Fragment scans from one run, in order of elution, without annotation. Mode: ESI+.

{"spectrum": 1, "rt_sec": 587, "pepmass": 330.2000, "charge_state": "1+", "mz": [81.0695, 83.0607, 90.9769, 98.9844, 124.0870, 148.0872, 165.1138, 166.0977, 166.1168, 171.0139, 207.1242, 208.1273, 220.9340, 316.9206], "ab": [37, 65, 183, 68, 686, 154, 663, 255, 37, 197, 999, 59, 58, 56]}

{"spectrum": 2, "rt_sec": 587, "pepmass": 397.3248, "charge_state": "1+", "mz": [145.0423, 242.7220, 357.1486, 379.3138, 380.3165, 397.3252], "ab": [33, 30, 50, 999, 443, 289]}

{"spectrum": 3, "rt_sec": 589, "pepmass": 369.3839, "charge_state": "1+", "mz": [124.0871, 324.3260, 325.3294, 369.3850], "ab": [342, 999, 244, 632]}

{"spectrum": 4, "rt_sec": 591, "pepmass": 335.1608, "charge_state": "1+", "mz": [90.9768, 158.8779, 158.9645, 226.9519, 335.1608], "ab": [158, 31, 117, 66, 999]}

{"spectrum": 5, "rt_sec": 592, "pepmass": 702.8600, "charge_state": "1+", "mz": [90.9767, 103.8832, 108.1201, 158.9646, 184.0733, 211.9173, 226.9519, 362.9261, 525.9959, 547.2737, 572.6946], "ab": [402, 34, 35, 632, 38, 35, 999, 312, 37, 37, 43]}

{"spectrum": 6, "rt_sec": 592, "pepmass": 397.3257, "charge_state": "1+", "mz": [357.1475, 379.3138, 380.3168, 397.3247], "ab": [34, 999, 418, 310]}

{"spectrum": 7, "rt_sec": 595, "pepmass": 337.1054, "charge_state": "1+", "mz": [78.9878, 91.9250, 184.8894, 199.9405, 229.1154, 294.6857, 296.1499, 299.0606, 304.8452, 337.1048], "ab": [6, 11, 40, 8, 9, 8, 48, 38, 7, 999]}

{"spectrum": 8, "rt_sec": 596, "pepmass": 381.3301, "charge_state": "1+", "mz": [87.0441, 129.0477, 139.9133, 145.0432, 297.1329, 304.3540, 363.3181, 365.2969, 381.3307], "ab": [334, 163, 19, 238, 27, 24, 105, 27, 999]}

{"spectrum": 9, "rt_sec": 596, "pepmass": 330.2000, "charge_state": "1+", "mz": [90.9769, 98.9843, 124.0871, 125.0907, 148.0869, 153.0525, 165.1135, 166.0978, 171.0143, 207.1241, 208.1275, 220.9347, 239.1133, 295.2274], "ab": [59, 46, 684, 46, 177, 62, 661, 172, 213, 999, 87, 52, 76, 74]}

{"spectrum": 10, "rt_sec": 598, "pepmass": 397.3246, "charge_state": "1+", "mz": [145.0425, 357.1476, 379.3141, 380.3166, 397.3253], "ab": [36, 144, 999, 379, 245]}

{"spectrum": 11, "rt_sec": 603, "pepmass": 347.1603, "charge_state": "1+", "mz": [90.9767, 158.9652, 205.8348, 347.1588], "ab": [243, 50, 44, 999]}

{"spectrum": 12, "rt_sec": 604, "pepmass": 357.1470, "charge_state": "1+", "mz": [86.0487, 90.9766, 220.9352, 296.2964, 297.2984, 339.2289, 340.2299, 341.2070, 357.1471], "ab": [63, 130, 103, 117, 75, 336, 121, 81, 999]}

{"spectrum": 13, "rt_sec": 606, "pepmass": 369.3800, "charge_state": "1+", "mz": [124.0870, 324.3259, 325.3293, 369.3841], "ab": [143, 999, 340, 699]}

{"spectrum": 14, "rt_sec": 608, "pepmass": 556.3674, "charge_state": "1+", "mz": [80.9480, 87.0442, 88.0475, 90.9769, 158.9643, 216.9231, 226.9516], "ab": [113, 999, 32, 153, 78, 146, 150]}

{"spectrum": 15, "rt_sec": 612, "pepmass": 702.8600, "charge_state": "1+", "mz": [89.0597, 90.9768, 158.9643, 226.9519, 362.9267, 430.9175], "ab": [70, 400, 526, 999, 228, 33]}

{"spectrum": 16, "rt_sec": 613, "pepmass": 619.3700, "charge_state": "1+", "mz": [77.0704, 121.1098, 274.7931, 326.1650, 329.0190, 573.3602, 574.3627, 619.3664], "ab": [14, 17, 16, 16, 18, 139, 35, 999]}

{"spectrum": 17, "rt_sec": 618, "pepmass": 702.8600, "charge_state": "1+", "mz": [90.9767, 158.9643, 226.9518, 227.9554, 294.9389, 362.9272, 430.9159], "ab": [381, 545, 999, 33, 32, 207, 61]}

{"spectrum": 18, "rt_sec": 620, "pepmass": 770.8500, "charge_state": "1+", "mz": [90.9767, 158.9643, 195.0017, 226.9518, 294.9375, 362.9257, 430.9137], "ab": [398, 494, 35, 999, 30, 232, 91]}

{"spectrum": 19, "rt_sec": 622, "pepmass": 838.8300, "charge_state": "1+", "mz": [90.9766, 158.9642, 226.9516, 227.9542, 294.9383, 362.9261, 430.9140], "ab": [278, 429, 999, 55, 38, 233, 209]}

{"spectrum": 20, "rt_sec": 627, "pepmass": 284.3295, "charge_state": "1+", "mz": [80.9480, 85.1011, 90.9766, 107.9670, 109.1013, 184.8888, 238.8789, 242.2834, 243.1365, 243.2877, 244.2907, 261.8936, 284.3305], "ab": [148, 12, 74, 42, 12, 48, 13, 46, 70, 370, 49, 19, 999]}

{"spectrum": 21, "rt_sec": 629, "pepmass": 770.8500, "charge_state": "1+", "mz": [90.9767, 158.9642, 226.9516, 362.9265, 430.9163], "ab": [364, 446, 999, 228, 95]}

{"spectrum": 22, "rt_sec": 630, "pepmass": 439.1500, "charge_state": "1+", "mz": [87.0442, 90.9768, 357.1443, 371.1630, 372.1662], "ab": [475, 76, 59, 999, 340]}

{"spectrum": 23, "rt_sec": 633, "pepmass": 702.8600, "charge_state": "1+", "mz": [90.9767, 158.9642, 226.9517, 227.9548, 294.9376, 362.9268, 430.9129], "ab": [351, 509, 999, 57, 63, 204, 32]}

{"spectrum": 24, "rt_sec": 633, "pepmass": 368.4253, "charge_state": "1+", "mz": [90.9767, 324.3259, 368.4252], "ab": [31, 829, 999]}

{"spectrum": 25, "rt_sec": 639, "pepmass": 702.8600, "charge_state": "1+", "mz": [90.9766, 158.9641, 226.9516, 227.9548, 294.9386, 362.9265, 430.9129], "ab": [352, 427, 999, 52, 46, 193, 42]}

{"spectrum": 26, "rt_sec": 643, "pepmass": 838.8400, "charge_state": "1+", "mz": [90.9766, 158.9641, 226.9516, 362.9262, 430.9132], "ab": [289, 485, 999, 245, 186]}

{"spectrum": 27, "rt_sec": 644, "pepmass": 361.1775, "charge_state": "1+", "mz": [90.9767, 129.0179, 149.0237, 158.9639, 184.8888, 185.8891, 199.0726, 226.9520, 252.8768, 321.2389, 361.1776], "ab": [217, 8, 7, 73, 138, 8, 51, 24, 37, 7, 999]}

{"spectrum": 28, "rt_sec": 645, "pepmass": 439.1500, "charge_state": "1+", "mz": [87.0441, 90.9766, 357.1482, 358.1506, 371.1628, 372.1656], "ab": [491, 95, 143, 45, 999, 269]}

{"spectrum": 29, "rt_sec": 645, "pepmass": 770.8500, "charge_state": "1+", "mz": [90.9766, 158.9642, 226.9515, 227.9548, 362.9263, 430.9128], "ab": [352, 481, 999, 54, 240, 103]}

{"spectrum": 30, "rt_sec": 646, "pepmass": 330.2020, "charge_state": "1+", "mz": [83.0606, 124.0869, 148.0868, 165.1135, 166.0978, 166.1173, 171.0138, 207.1241, 208.1278, 239.1129], "ab": [77, 651, 135, 617, 212, 83, 189, 999, 122, 31]}

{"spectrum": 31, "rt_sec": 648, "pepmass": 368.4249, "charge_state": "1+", "mz": [85.1012, 90.9767, 147.0138, 324.3258, 327.2289, 328.2325, 368.4253], "ab": [24, 82, 24, 449, 143, 59, 999]}

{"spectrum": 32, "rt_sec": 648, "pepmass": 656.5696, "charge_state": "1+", "mz": [90.9767, 375.2984, 376.3013, 457.3763, 458.3799, 656.5700], "ab": [11, 319, 84, 259, 84, 999]}

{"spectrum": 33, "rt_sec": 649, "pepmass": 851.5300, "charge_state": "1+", "mz": [158.9646, 226.9523, 350.2897, 418.9806, 420.4413, 805.5295, 806.5352, 808.8227, 851.5337], "ab": [30, 26, 19, 22, 22, 100, 37, 23, 999]}

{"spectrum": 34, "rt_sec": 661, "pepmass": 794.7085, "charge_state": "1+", "mz": [513.4390, 513.5162, 514.4410, 794.7108], "ab": [466, 17, 153, 999]}

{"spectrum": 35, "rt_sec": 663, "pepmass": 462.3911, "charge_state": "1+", "mz": [89.0597, 90.9767, 104.0276, 119.9421, 158.9642, 223.0642, 226.9518, 250.7434, 299.0613, 462.3917], "ab": [8, 144, 6, 6, 88, 11, 32, 7, 24, 999]}

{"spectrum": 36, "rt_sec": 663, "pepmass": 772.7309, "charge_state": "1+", "mz": [210.1853, 211.1886, 227.2119, 474.4306, 491.4569, 492.4590], "ab": [999, 105, 228, 47, 128, 53]}

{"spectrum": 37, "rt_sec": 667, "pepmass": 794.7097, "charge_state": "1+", "mz": [513.4386, 514.4421, 794.7109], "ab": [518, 166, 999]}

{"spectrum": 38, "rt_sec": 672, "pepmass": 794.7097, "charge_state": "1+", "mz": [90.9769, 513.4391, 514.4419, 794.7111], "ab": [14, 436, 191, 999]}

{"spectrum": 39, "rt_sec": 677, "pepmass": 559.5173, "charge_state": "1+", "mz": [89.0600, 90.9765, 129.9875, 135.0024, 158.9641, 191.1068, 226.9511, 326.3687, 357.1461, 535.8101, 559.5164], "ab": [8, 34, 9, 10, 14, 7, 8, 8, 11, 8, 999]}

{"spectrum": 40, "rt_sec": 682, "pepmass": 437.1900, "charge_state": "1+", "mz": [80.9481, 89.0599, 90.9767, 107.9668, 116.0529, 133.0859, 158.9643, 172.1156, 204.0880, 216.9231, 226.9513, 239.1494, 243.9411, 437.1929], "ab": [244, 92, 294, 236, 370, 98, 154, 843, 97, 265, 40, 46, 47, 999]}

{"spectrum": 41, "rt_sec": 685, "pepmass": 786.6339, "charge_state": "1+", "mz": [235.1419, 306.1783, 347.2308, 362.2421, 363.2244, 416.2885, 457.3766, 458.3831, 515.4058, 528.4139, 628.5026, 629.5062, 644.4979, 645.5010], "ab": [355, 801, 538, 288, 487, 336, 946, 239, 308, 430, 999, 489, 591, 322]}

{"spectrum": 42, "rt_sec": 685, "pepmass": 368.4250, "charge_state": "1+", "mz": [80.9480, 90.9768, 107.9669, 147.1166, 158.9641, 324.3259, 368.4254], "ab": [34, 361, 65, 11, 94, 237, 999]}

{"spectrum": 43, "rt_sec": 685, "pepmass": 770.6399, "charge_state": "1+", "mz": [194.1151, 206.1154, 207.1188, 226.9514, 332.2560, 473.3710, 474.3766], "ab": [100, 999, 96, 52, 109, 129, 39]}

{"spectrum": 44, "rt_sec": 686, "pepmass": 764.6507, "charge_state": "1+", "mz": [109.1013, 154.1228, 155.1264, 169.1333, 170.1177, 171.1494, 172.1528, 325.2482, 418.3667, 435.3946, 436.3972], "ab": [93, 999, 91, 40, 39, 868, 93, 133, 42, 200, 55]}

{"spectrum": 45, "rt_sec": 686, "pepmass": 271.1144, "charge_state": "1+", "mz": [87.9770, 90.9767, 124.0870, 135.0031, 148.0871, 162.9977, 184.8891, 189.1130, 213.1132, 230.1404, 231.0948, 231.1242, 254.2477, 271.1151], "ab": [40, 39, 118, 227, 48, 145, 266, 34, 48, 719, 33, 333, 191, 999]}

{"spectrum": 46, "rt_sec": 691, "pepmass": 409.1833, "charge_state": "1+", "mz": [89.0421, 116.0529, 117.0567, 172.1156, 173.1190, 204.0877], "ab": [46, 770, 45, 999, 126, 219]}

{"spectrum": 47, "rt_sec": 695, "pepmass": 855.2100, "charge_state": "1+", "mz": [87.0443, 90.9767, 91.0574, 107.9669, 158.9644, 226.9517, 243.9423, 301.0589, 357.0694, 358.0681, 362.9262, 379.9183, 447.9050, 855.2071], "ab": [38, 167, 89, 38, 313, 455, 135, 78, 77, 72, 35, 34, 82, 999]}

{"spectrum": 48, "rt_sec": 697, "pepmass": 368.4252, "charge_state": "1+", "mz": [80.9481, 87.9771, 90.9768, 96.9219, 104.0083, 107.9667, 147.0143, 158.9641, 216.9227, 233.0260, 324.3259, 368.4254], "ab": [66, 21, 239, 11, 8, 64, 27, 60, 10, 9, 220, 999]}

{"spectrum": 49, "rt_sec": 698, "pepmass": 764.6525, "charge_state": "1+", "mz": [101.0710, 109.1013, 154.1228, 155.1262, 171.1494, 172.1530, 325.2485, 435.3956, 436.3989], "ab": [49, 86, 999, 92, 769, 66, 48, 121, 46]}

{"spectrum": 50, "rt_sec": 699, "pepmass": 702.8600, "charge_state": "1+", "mz": [87.0443, 90.9767, 158.9643, 226.9517, 227.9547, 294.9389, 362.9272, 430.9154, 613.5615], "ab": [64, 380, 502, 999, 40, 53, 191, 60, 36]}

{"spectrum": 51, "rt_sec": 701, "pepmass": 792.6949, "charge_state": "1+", "mz": [80.9480, 90.9768, 91.9264, 130.1588, 158.9645, 216.9230, 226.9521, 352.8984, 511.4240, 512.4259, 513.4393, 514.4430, 626.7990, 792.6957], "ab": [10, 54, 13, 54, 46, 49, 81, 29, 230, 77, 270, 90, 9, 999]}

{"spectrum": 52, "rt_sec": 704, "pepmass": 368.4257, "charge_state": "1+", "mz": [80.9479, 87.9773, 90.9767, 96.9218, 107.9670, 130.1590, 147.0139, 158.9643, 216.9228, 233.0255, 324.2874, 324.3259, 368.4257], "ab": [51, 12, 233, 25, 70, 10, 11, 80, 9, 11, 10, 280, 999]}

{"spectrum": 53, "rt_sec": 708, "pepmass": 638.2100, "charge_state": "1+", "mz": [81.0313, 87.0442, 90.9769, 101.0714, 129.9879, 158.9647, 162.9980, 226.9518, 230.9856, 265.9621, 283.2638, 298.9723, 310.3089, 311.2933], "ab": [50, 999, 109, 36, 68, 112, 239, 111, 66, 65, 59, 168, 197, 51]}

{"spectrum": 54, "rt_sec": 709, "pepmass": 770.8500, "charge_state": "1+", "mz": [90.9767, 158.9643, 210.1853, 226.9518, 227.9557, 294.9388, 362.9269, 430.9146], "ab": [352, 482, 63, 999, 36, 44, 210, 102]}

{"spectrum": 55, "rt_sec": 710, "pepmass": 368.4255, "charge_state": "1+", "mz": [80.9480, 87.9774, 90.9767, 104.0081, 107.9669, 147.0140, 158.9640, 324.3259, 344.9756, 368.4254], "ab": [34, 9, 209, 22, 40, 32, 63, 254, 8, 999]}

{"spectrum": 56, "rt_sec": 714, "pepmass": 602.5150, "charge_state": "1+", "mz": [162.9977, 320.2558, 321.2590, 557.5011, 602.5151], "ab": [17, 384, 62, 65, 999]}

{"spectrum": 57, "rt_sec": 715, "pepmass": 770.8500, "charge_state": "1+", "mz": [90.9767, 158.9642, 226.9516, 227.9550, 294.9394, 362.9263, 430.9146], "ab": [378, 497, 999, 37, 35, 202, 103]}

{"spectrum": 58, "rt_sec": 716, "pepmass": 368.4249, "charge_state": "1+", "mz": [80.9481, 85.1014, 87.9770, 90.9767, 104.0080, 107.9667, 147.0139, 158.9639, 324.3259, 368.4252], "ab": [14, 8, 9, 205, 24, 50, 31, 56, 265, 999]}

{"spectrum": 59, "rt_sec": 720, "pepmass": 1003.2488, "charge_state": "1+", "mz": [90.9767, 91.0573, 93.0544, 226.9520, 262.0821, 287.0094, 345.1901, 349.1083, 356.0702, 357.0684, 710.6202, 719.4958, 724.9463, 1003.2449], "ab": [122, 296, 78, 267, 64, 129, 70, 75, 92, 93, 80, 65, 74, 999]}

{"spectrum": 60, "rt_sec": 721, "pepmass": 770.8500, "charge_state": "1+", "mz": [90.9767, 158.9642, 226.9516, 227.9549, 294.9385, 362.9264, 430.9142], "ab": [359, 494, 999, 51, 38, 242, 123]}

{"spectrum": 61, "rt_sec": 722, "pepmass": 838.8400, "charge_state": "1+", "mz": [87.0441, 90.9767, 158.9642, 226.9517, 294.9379, 362.9263, 430.9136], "ab": [64, 320, 466, 999, 55, 277, 184]}

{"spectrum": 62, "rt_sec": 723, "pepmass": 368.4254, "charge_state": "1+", "mz": [80.9481, 87.9770, 90.9767, 103.0873, 104.0080, 107.9666, 147.0140, 158.9643, 185.1148, 324.3258, 368.4252], "ab": [25, 10, 186, 7, 13, 39, 31, 68, 7, 215, 999]}

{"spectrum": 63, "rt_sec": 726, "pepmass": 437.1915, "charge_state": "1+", "mz": [80.9480, 87.9768, 89.0598, 90.9767, 104.0081, 107.9667, 133.0858, 147.0142, 158.9641, 216.9225, 233.0249, 243.9418, 303.1196, 437.1922], "ab": [160, 39, 43, 152, 42, 132, 37, 36, 121, 141, 38, 31, 30, 999]}

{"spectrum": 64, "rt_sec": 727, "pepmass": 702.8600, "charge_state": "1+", "mz": [90.9767, 158.9642, 226.9516, 227.9551, 294.9377, 362.9264, 430.9137], "ab": [374, 484, 999, 36, 46, 191, 38]}

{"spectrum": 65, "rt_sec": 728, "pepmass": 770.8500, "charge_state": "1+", "mz": [90.9766, 158.9642, 226.9517, 227.9547, 294.9373, 362.9264, 430.9137], "ab": [361, 481, 999, 56, 42, 229, 117]}

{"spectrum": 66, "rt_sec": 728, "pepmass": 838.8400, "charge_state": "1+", "mz": [87.0441, 90.9767, 158.9641, 226.9517, 227.9546, 294.9391, 362.9267, 430.9140], "ab": [71, 327, 507, 999, 51, 44, 300, 225]}

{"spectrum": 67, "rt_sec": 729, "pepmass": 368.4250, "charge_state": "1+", "mz": [80.9480, 87.9770, 90.9767, 91.9269, 104.0082, 107.9665, 147.0138, 158.9638, 233.0259, 324.3260, 368.4252], "ab": [28, 11, 191, 8, 34, 34, 34, 46, 11, 250, 999]}

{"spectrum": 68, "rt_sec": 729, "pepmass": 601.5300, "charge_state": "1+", "mz": [90.9767, 107.9668, 134.9118, 158.9637, 162.9980, 226.9510, 243.9424, 320.2556, 385.6951, 569.2096, 601.5295], "ab": [62, 17, 15, 28, 25, 24, 16, 191, 13, 14, 999]}

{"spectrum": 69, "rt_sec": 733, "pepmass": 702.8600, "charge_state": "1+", "mz": [90.9766, 158.9641, 226.9516, 227.9549, 294.9371, 362.9265, 430.9141], "ab": [381, 509, 999, 48, 46, 172, 53]}

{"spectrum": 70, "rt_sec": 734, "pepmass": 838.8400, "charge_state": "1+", "mz": [87.0440, 90.9767, 158.9642, 226.9517, 227.9549, 294.9378, 362.9265, 430.9143], "ab": [55, 279, 440, 999, 40, 54, 255, 219]}

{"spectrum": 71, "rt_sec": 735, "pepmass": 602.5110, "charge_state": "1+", "mz": [75.1101, 90.9769, 91.9248, 162.9973, 226.9513, 249.0084, 263.9579, 320.2567, 321.2587, 372.1359, 379.4349, 498.0706, 602.5179], "ab": [34, 55, 42, 59, 42, 44, 62, 464, 48, 45, 42, 41, 999]}

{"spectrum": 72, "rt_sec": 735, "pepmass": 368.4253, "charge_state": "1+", "mz": [78.9112, 80.9481, 87.9770, 90.9767, 104.0080, 107.9668, 147.0142, 158.9642, 324.3257, 361.0665, 368.4251], "ab": [7, 15, 31, 172, 15, 25, 25, 62, 235, 7, 999]}

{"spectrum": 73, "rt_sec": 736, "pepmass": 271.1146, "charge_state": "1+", "mz": [90.9769, 91.9254, 124.0871, 135.0028, 141.0936, 148.0871, 162.9975, 184.8885, 213.1127, 225.1097, 230.1399, 231.1239, 254.2475, 271.1148], "ab": [29, 29, 26, 515, 19, 72, 105, 28, 21, 35, 417, 224, 98, 999]}

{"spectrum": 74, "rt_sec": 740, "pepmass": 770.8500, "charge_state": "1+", "mz": [90.9767, 158.9642, 226.9517, 227.9548, 294.9374, 362.9264, 430.9137], "ab": [351, 480, 999, 39, 48, 228, 98]}

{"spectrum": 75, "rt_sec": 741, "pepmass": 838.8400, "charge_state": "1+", "mz": [87.0441, 90.9766, 158.9641, 226.9516, 227.9541, 294.9386, 362.9264, 430.9133], "ab": [53, 308, 465, 999, 47, 58, 265, 172]}

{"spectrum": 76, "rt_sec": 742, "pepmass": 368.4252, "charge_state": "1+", "mz": [80.9480, 87.9770, 90.9767, 104.0082, 107.9668, 147.0140, 158.9639, 233.0259, 324.3255, 368.4251], "ab": [15, 34, 165, 34, 36, 30, 63, 11, 229, 999]}

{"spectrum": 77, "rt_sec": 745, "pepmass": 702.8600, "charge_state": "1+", "mz": [90.9767, 158.9642, 226.9516, 227.9551, 294.9379, 362.9266, 430.9135], "ab": [375, 512, 999, 43, 50, 219, 43]}

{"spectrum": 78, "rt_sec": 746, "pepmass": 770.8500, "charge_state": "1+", "mz": [90.9767, 158.9642, 226.9516, 227.9550, 294.9389, 362.9267, 430.9149], "ab": [344, 500, 999, 44, 48, 211, 92]}

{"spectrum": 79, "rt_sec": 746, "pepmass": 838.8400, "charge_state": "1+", "mz": [87.0442, 90.9767, 158.9642, 226.9517, 294.9384, 362.9259, 430.9141], "ab": [46, 272, 447, 999, 44, 250, 208]}

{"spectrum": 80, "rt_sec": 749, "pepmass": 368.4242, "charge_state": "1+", "mz": [80.9479, 87.9770, 90.9767, 91.9238, 96.9217, 104.0081, 107.9666, 147.0135, 158.9648, 162.9985, 216.9226, 238.8990, 324.3258, 368.4252], "ab": [30, 25, 218, 9, 9, 17, 46, 29, 60, 8, 9, 8, 254, 999]}

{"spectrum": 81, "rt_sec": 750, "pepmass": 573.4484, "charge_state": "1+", "mz": [80.9480, 90.9766, 91.9255, 158.9641, 177.0888, 216.9238, 226.9512, 243.9416, 371.1631, 403.3187, 404.3215, 459.3829, 488.3851, 573.4484], "ab": [12, 24, 8, 26, 9, 31, 25, 12, 13, 111, 34, 10, 9, 999]}

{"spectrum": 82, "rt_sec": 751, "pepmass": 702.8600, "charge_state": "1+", "mz": [87.0442, 90.9767, 158.9642, 226.9517, 227.9550, 294.9379, 362.9266, 430.9133], "ab": [37, 364, 499, 999, 39, 50, 198, 56]}

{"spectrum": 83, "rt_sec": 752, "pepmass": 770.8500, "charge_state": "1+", "mz": [90.9767, 158.9642, 226.9516, 227.9550, 294.9386, 362.9263, 430.9146], "ab": [368, 477, 999, 43, 46, 233, 112]}

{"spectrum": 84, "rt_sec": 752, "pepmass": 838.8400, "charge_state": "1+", "mz": [87.0441, 90.9767, 158.9642, 226.9516, 227.9549, 294.9377, 362.9263, 430.9136], "ab": [41, 297, 434, 999, 46, 61, 265, 204]}

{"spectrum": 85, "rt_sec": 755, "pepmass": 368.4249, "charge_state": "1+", "mz": [80.9481, 87.9768, 90.9766, 91.9254, 104.0082, 107.9666, 147.0141, 158.9641, 324.3257, 368.4254], "ab": [14, 11, 192, 10, 40, 42, 36, 49, 298, 999]}

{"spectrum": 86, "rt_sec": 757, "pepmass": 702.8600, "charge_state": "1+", "mz": [87.0442, 90.9766, 158.9641, 226.9516, 227.9550, 294.9372, 362.9262, 430.9135], "ab": [43, 392, 528, 999, 52, 54, 182, 50]}

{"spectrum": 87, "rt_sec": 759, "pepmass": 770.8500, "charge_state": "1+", "mz": [90.9767, 158.9642, 226.9517, 227.9551, 294.9384, 362.9264, 430.9134], "ab": [375, 486, 999, 34, 46, 183, 82]}

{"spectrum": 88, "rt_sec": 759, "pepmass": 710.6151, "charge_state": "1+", "mz": [90.9765, 135.0516, 158.9635, 210.0602, 226.9520, 371.1624, 431.3599, 432.3658, 439.1474, 455.3607, 456.3649, 493.6993, 507.1371, 710.6165], "ab": [30, 15, 50, 15, 61, 111, 247, 73, 18, 271, 64, 15, 21, 999]}

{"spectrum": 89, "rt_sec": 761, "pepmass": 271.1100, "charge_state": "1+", "mz": [90.9766, 124.0869, 135.0027, 136.0065, 138.1046, 148.0870, 149.0708, 162.9973, 189.1133, 213.1140, 225.1103, 230.1403, 231.1232, 254.2476], "ab": [45, 46, 999, 37, 41, 158, 56, 273, 42, 39, 55, 665, 378, 148]}

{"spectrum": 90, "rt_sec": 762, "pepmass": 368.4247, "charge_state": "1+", "mz": [80.9480, 87.9770, 90.9767, 96.9217, 104.0082, 107.9667, 147.0140, 158.9640, 233.0266, 324.2902, 324.3258, 368.4250], "ab": [40, 31, 178, 12, 47, 40, 50, 48, 8, 9, 255, 999]}

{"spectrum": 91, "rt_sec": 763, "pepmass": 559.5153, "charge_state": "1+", "mz": [82.9455, 90.9766, 105.0011, 135.0029, 158.9642, 191.0289, 218.9199, 226.9520, 519.2615, 559.5175], "ab": [7, 12, 13, 12, 14, 11, 11, 16, 191, 999]}

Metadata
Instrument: Q Exactive
Run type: blank
Method: positive mode
Data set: Marine DOM Hawaii K-Bay Survey
